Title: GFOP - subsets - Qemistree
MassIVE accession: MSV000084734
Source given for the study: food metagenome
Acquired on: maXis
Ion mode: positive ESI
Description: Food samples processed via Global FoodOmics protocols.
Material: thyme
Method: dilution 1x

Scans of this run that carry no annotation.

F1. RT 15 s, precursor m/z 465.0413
94.929 (7%)
112.894 (7%)
122.925 (23%)
136.942 (7%)
148.937 (6%)
166.953 (7%)
176.937 (5%)
208.966 (4%)
282.048 (5%)
381.079 (100%)
382.083 (16%)
383.080 (12%)
419.035 (7%)

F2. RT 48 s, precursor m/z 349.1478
187.096 (10%)
286.094 (2%)
347.169 (5%)
349.149 (100%)

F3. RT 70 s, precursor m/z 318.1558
85.029 (19%)
91.053 (4%)
93.070 (4%)
97.028 (12%)
98.976 (17%)
103.056 (10%)
105.034 (5%)
109.029 (6%)
116.985 (6%)
121.065 (100%)
122.068 (8%)
127.039 (15%)
134.995 (6%)
145.051 (15%)
149.060 (7%)
158.998 (15%)
159.080 (5%)
177.006 (10%)
179.047 (32%)
187.075 (8%)
195.019 (7%)
201.007 (7%)
213.046 (5%)
219.019 (7%)
237.030 (14%)
255.052 (7%)
279.058 (5%)

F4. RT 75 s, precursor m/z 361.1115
163.034 (4%)
179.033 (4%)
181.050 (3%)
185.079 (20%)
205.001 (4%)
227.091 (7%)
237.068 (4%)
289.059 (4%)
361.111 (100%)

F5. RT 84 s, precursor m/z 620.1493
139.039 (26%)
161.022 (13%)
185.043 (22%)
203.054 (6%)
323.074 (100%)
324.077 (11%)
331.954 (7%)
351.961 (5%)
353.958 (4%)
357.049 (6%)
393.970 (12%)
413.976 (10%)
415.972 (12%)
455.987 (13%)
457.981 (5%)
475.995 (19%)
477.071 (7%)
477.989 (33%)
540.006 (86%)
541.009 (9%)
558.017 (30%)

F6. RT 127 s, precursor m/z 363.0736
135.044 (17%)
145.030 (10%)
147.044 (11%)
163.039 (100%)
164.047 (9%)
181.051 (29%)
209.996 (5%)
212.983 (5%)
227.000 (13%)
248.003 (6%)
252.979 (5%)
273.028 (8%)
294.011 (5%)

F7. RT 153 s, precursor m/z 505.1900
343.137 (100%)
344.142 (16%)
505.191 (13%)

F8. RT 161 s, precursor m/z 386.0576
205.055 (15%)
223.065 (30%)
241.076 (19%)
265.076 (45%)
266.081 (9%)
283.087 (100%)
284.089 (11%)
285.077 (4%)
301.096 (30%)
363.045 (4%)
381.052 (10%)
382.060 (5%)

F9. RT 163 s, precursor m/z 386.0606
205.055 (7%)
215.143 (5%)
223.064 (26%)
224.064 (5%)
241.075 (21%)
265.075 (53%)
266.077 (6%)
283.088 (100%)
284.089 (12%)
301.097 (30%)
302.098 (4%)
363.046 (10%)
381.056 (5%)

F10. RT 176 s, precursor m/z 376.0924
117.035 (11%)
121.027 (5%)
135.044 (6%)
145.031 (38%)
148.042 (5%)
149.060 (16%)
161.011 (10%)
163.038 (49%)
177.055 (100%)
178.058 (14%)
185.041 (16%)
189.012 (5%)
195.062 (13%)
199.095 (9%)
201.004 (6%)
212.061 (8%)
219.017 (16%)
237.028 (14%)
269.037 (7%)
287.044 (11%)
373.181 (11%)
374.184 (5%)

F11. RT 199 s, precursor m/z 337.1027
117.033 (10%)
135.045 (16%)
145.028 (21%)
149.060 (4%)
163.039 (100%)
164.042 (16%)
177.057 (19%)
337.101 (7%)

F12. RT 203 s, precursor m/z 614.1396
145.049 (5%)
153.020 (5%)
163.037 (10%)
195.035 (5%)
287.055 (29%)
288.058 (6%)
289.071 (100%)
290.076 (22%)
291.080 (4%)
317.061 (4%)
325.066 (4%)
355.083 (10%)
379.082 (6%)
409.098 (4%)
423.049 (4%)
429.050 (6%)
441.055 (4%)
449.112 (10%)
453.060 (4%)
459.059 (7%)
475.113 (5%)
479.100 (9%)
497.104 (14%)
498.114 (5%)
509.109 (11%)
527.116 (16%)
559.139 (4%)
563.114 (6%)
581.119 (9%)
599.136 (34%)
600.145 (7%)

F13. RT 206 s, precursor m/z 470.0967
85.028 (7%)
97.028 (9%)
127.037 (6%)
145.032 (6%)
153.020 (7%)
163.040 (16%)
175.004 (7%)
177.057 (8%)
185.044 (50%)
193.012 (6%)
211.029 (5%)
218.993 (10%)
229.036 (11%)
237.010 (24%)
255.014 (9%)
289.070 (43%)
311.053 (63%)
312.055 (7%)
321.028 (5%)
327.018 (19%)
329.076 (6%)
337.052 (66%)
338.063 (10%)
339.026 (7%)
345.028 (48%)
346.030 (12%)
363.038 (92%)
364.041 (13%)
381.051 (100%)
382.057 (19%)
389.068 (5%)
405.052 (19%)
407.050 (5%)
429.049 (8%)
431.068 (6%)
467.160 (6%)

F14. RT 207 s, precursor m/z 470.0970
97.027 (15%)
140.071 (9%)
145.030 (19%)
153.021 (9%)
163.039 (14%)
175.007 (9%)
177.055 (55%)
185.041 (46%)
207.104 (16%)
225.113 (12%)
253.053 (9%)
255.016 (16%)
289.075 (22%)
311.052 (81%)
312.057 (19%)
321.040 (9%)
337.051 (57%)
345.024 (45%)
346.031 (13%)
363.039 (55%)
364.047 (20%)
381.003 (8%)
381.049 (100%)
382.031 (11%)
405.058 (18%)
467.145 (9%)

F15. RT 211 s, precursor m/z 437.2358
86.098 (3%)
127.039 (3%)
135.115 (2%)
147.044 (3%)
151.041 (10%)
153.018 (3%)
153.128 (7%)
163.039 (6%)
193.050 (4%)
239.089 (2%)
255.067 (12%)
256.069 (2%)
273.101 (2%)
273.171 (3%)
274.110 (3%)
393.113 (3%)
395.136 (5%)
435.223 (9%)
437.236 (100%)

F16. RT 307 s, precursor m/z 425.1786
134.998 (5%)
135.048 (5%)
145.029 (13%)
177.009 (6%)
177.052 (24%)
185.042 (6%)
219.018 (6%)
245.065 (21%)
289.054 (76%)
290.058 (7%)
339.178 (9%)
355.145 (7%)
363.177 (6%)
381.187 (33%)
397.158 (5%)
425.176 (100%)

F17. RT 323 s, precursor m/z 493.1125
123.044 (6%)
135.045 (5%)
143.049 (5%)
161.061 (5%)
163.038 (19%)
165.020 (7%)
187.039 (4%)
255.068 (7%)
283.061 (8%)
295.061 (15%)
297.074 (10%)
311.056 (10%)
312.061 (15%)
313.070 (11%)
323.058 (24%)
324.059 (6%)
330.075 (11%)
333.204 (100%)
334.212 (18%)
491.089 (4%)

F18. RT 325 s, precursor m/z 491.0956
135.047 (9%)
137.026 (5%)
147.121 (5%)
150.034 (5%)
161.023 (7%)
161.058 (5%)
162.028 (5%)
163.039 (24%)
164.040 (5%)
191.034 (5%)
249.052 (7%)
255.065 (23%)
265.051 (5%)
267.070 (10%)
268.075 (6%)
283.064 (18%)
284.063 (6%)
285.069 (7%)
295.061 (21%)
311.053 (33%)
312.063 (100%)
313.069 (40%)
323.055 (22%)
330.076 (25%)
332.080 (5%)
333.205 (21%)
425.346 (5%)

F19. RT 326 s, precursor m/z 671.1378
139.039 (6%)
163.039 (38%)
294.053 (6%)
295.058 (6%)
311.056 (24%)
312.063 (100%)
313.067 (21%)
330.075 (7%)
473.087 (35%)
474.091 (8%)
491.098 (5%)

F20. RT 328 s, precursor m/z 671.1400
139.039 (6%)
163.039 (20%)
181.049 (5%)
295.060 (6%)
311.055 (38%)
312.063 (100%)
313.067 (20%)
473.087 (46%)
474.091 (12%)

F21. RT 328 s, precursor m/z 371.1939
213.040 (7%)
227.070 (6%)
270.090 (14%)
314.080 (5%)
342.074 (75%)
345.062 (100%)
359.077 (18%)
360.085 (25%)

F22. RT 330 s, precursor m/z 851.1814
163.040 (100%)
164.043 (11%)
293.044 (8%)
294.052 (15%)
312.064 (9%)
473.086 (4%)
491.097 (27%)
492.103 (30%)
493.109 (8%)

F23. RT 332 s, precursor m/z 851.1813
163.040 (100%)
164.043 (11%)
181.050 (5%)
293.045 (10%)
294.053 (26%)
295.058 (8%)
311.057 (4%)
312.063 (19%)
330.075 (4%)
455.076 (4%)
473.088 (13%)
474.092 (4%)
491.098 (35%)
492.105 (64%)
493.110 (17%)
653.130 (14%)
654.131 (5%)

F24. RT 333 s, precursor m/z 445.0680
117.032 (5%)
145.034 (7%)
163.039 (16%)
209.013 (12%)
211.028 (10%)
227.024 (36%)
228.029 (7%)
229.037 (11%)
237.007 (13%)
245.037 (12%)
255.020 (25%)
267.069 (7%)
271.063 (8%)
273.030 (21%)
283.063 (9%)
284.069 (4%)
293.046 (7%)
294.060 (6%)
311.055 (11%)
312.064 (100%)
313.067 (23%)
385.018 (6%)
389.054 (6%)

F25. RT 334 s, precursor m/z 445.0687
163.038 (10%)
209.012 (7%)
211.028 (15%)
218.999 (6%)
227.023 (36%)
228.029 (6%)
229.038 (12%)
237.006 (18%)
245.032 (25%)
254.012 (6%)
255.017 (27%)
267.066 (8%)
268.069 (4%)
271.059 (6%)
273.029 (14%)
274.033 (4%)
283.059 (16%)
284.066 (6%)
311.055 (34%)
312.062 (100%)
313.066 (18%)
314.067 (6%)
371.046 (11%)
399.043 (4%)
435.059 (4%)

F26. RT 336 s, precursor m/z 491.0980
163.040 (11%)
179.032 (5%)
283.007 (5%)
283.061 (52%)
284.068 (8%)
295.062 (7%)
311.056 (100%)
312.062 (33%)
313.063 (10%)
463.100 (6%)
491.096 (29%)

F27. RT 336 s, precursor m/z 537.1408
93.034 (4%)
111.045 (12%)
123.046 (8%)
135.045 (6%)
139.039 (80%)
140.042 (6%)
149.022 (7%)
163.040 (32%)
167.070 (100%)
168.074 (9%)
180.042 (11%)
181.051 (6%)
191.035 (74%)
192.039 (9%)
283.061 (15%)
295.062 (5%)
301.068 (5%)
311.061 (4%)
371.077 (95%)
372.081 (23%)
481.113 (5%)

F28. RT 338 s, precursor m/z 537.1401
123.045 (20%)
135.044 (11%)
139.039 (70%)
145.029 (5%)
146.030 (4%)
147.047 (8%)
149.021 (5%)
163.041 (78%)
164.046 (6%)
167.071 (100%)
168.072 (9%)
180.042 (5%)
181.051 (10%)
191.034 (77%)
191.073 (7%)
192.038 (6%)
283.061 (27%)
284.065 (6%)
295.062 (6%)
311.055 (5%)
323.058 (11%)
341.100 (28%)
371.076 (84%)
372.080 (23%)

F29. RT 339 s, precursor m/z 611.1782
123.045 (5%)
135.044 (5%)
137.023 (15%)
139.039 (24%)
149.023 (11%)
151.076 (5%)
163.040 (75%)
167.071 (18%)
173.024 (7%)
177.019 (22%)
178.025 (13%)
181.049 (11%)
189.019 (31%)
191.069 (7%)
195.064 (14%)
207.029 (7%)
207.064 (11%)
217.049 (6%)
251.091 (15%)
252.100 (78%)
253.104 (17%)
267.065 (5%)
283.062 (7%)
293.045 (13%)
294.052 (33%)
295.059 (23%)
312.063 (5%)
339.052 (22%)
339.088 (7%)
367.082 (41%)
368.083 (13%)
413.123 (100%)
414.127 (31%)
415.132 (5%)
492.104 (7%)
519.088 (5%)

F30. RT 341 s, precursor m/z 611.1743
103.076 (8%)
123.046 (8%)
135.043 (6%)
137.025 (25%)
139.038 (21%)
149.025 (10%)
163.039 (73%)
167.071 (17%)
173.021 (9%)
177.018 (27%)
178.028 (12%)
181.051 (16%)
189.019 (28%)
191.071 (10%)
195.064 (24%)
207.024 (6%)
207.066 (16%)
217.049 (6%)
249.059 (6%)
251.093 (17%)
252.101 (59%)
253.105 (18%)
267.071 (6%)
281.043 (8%)
283.062 (10%)
293.044 (19%)
294.052 (30%)
295.061 (16%)
339.053 (18%)
339.089 (10%)
367.086 (36%)
368.089 (10%)
413.124 (100%)
414.081 (7%)
414.127 (25%)
492.107 (8%)

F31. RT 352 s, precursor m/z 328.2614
132.083 (3%)
146.097 (5%)
149.061 (6%)
159.106 (4%)
172.115 (5%)
176.109 (6%)
188.108 (3%)
190.124 (18%)
191.124 (4%)
200.143 (9%)
202.122 (5%)
214.157 (3%)
216.141 (6%)
228.178 (3%)
244.170 (60%)
245.173 (12%)
328.263 (100%)

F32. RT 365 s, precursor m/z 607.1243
163.039 (10%)
266.054 (9%)
267.067 (18%)
293.045 (5%)
294.056 (14%)
295.060 (100%)
296.061 (10%)
445.089 (5%)
446.100 (37%)
447.101 (10%)

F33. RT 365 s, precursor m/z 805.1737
135.045 (9%)
139.039 (25%)
163.040 (57%)
181.052 (15%)
293.047 (6%)
294.053 (30%)
295.060 (100%)
296.064 (18%)
297.064 (6%)
312.061 (24%)
313.064 (8%)
445.091 (20%)
446.101 (76%)
447.103 (20%)
448.106 (6%)
455.080 (13%)
473.089 (11%)
474.090 (5%)
491.100 (7%)
492.110 (29%)
493.113 (7%)
607.123 (30%)
608.126 (11%)
653.131 (6%)
654.130 (5%)

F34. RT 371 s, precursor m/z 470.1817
133.029 (8%)
135.044 (5%)
135.118 (6%)
145.031 (9%)
159.120 (5%)
163.040 (30%)
164.043 (5%)
216.107 (10%)
218.113 (5%)
234.113 (8%)
246.147 (6%)
262.143 (100%)
263.147 (15%)
290.144 (8%)
308.148 (16%)
309.148 (6%)
312.063 (9%)
470.183 (8%)

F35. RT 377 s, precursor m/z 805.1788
135.043 (7%)
139.040 (13%)
163.039 (29%)
181.048 (12%)
284.067 (6%)
293.047 (8%)
294.054 (32%)
295.061 (100%)
296.065 (13%)
311.055 (12%)
312.064 (15%)
437.194 (8%)
445.093 (16%)
446.099 (24%)
447.101 (5%)
455.076 (15%)
456.084 (5%)
491.098 (30%)
492.106 (53%)
493.106 (16%)
607.124 (59%)
608.127 (28%)
609.126 (7%)
653.130 (11%)
654.135 (5%)

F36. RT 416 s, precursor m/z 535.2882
127.039 (6%)
135.117 (12%)
163.041 (4%)
203.109 (8%)
221.120 (11%)
315.179 (100%)
316.180 (19%)
317.184 (4%)
535.288 (59%)

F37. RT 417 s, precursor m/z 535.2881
135.117 (9%)
203.110 (6%)
221.118 (6%)
315.179 (100%)
316.183 (18%)
421.213 (5%)
535.289 (51%)

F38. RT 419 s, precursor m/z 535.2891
127.039 (8%)
135.046 (5%)
135.118 (30%)
153.057 (9%)
163.039 (7%)
175.112 (13%)
184.077 (7%)
203.051 (4%)
203.106 (34%)
221.116 (31%)
222.120 (6%)
244.952 (4%)
315.179 (100%)
316.185 (14%)
421.227 (4%)
533.368 (5%)
535.289 (61%)

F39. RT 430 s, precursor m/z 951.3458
163.039 (4%)
313.274 (1%)
314.270 (1%)
333.248 (1%)
335.262 (4%)
483.247 (4%)
484.258 (1%)
494.270 (2%)
591.258 (2%)
612.472 (1%)
655.299 (1%)
667.294 (3%)
684.289 (1%)
727.315 (5%)
728.318 (3%)
729.294 (6%)
730.253 (1%)
730.300 (4%)
743.307 (6%)
744.313 (3%)
771.307 (8%)
772.303 (4%)
787.333 (2%)
789.315 (23%)
790.319 (15%)
791.317 (3%)
891.325 (4%)
892.338 (3%)
949.397 (3%)
951.345 (100%)

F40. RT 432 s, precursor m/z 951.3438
163.040 (10%)
259.199 (7%)
333.245 (10%)
335.259 (12%)
483.259 (10%)
499.219 (5%)
611.470 (12%)
612.469 (5%)
727.314 (18%)
728.310 (6%)
729.291 (15%)
743.314 (8%)
771.286 (8%)
787.335 (9%)
788.347 (7%)
789.317 (31%)
790.310 (18%)
902.409 (7%)
949.389 (19%)
951.341 (100%)
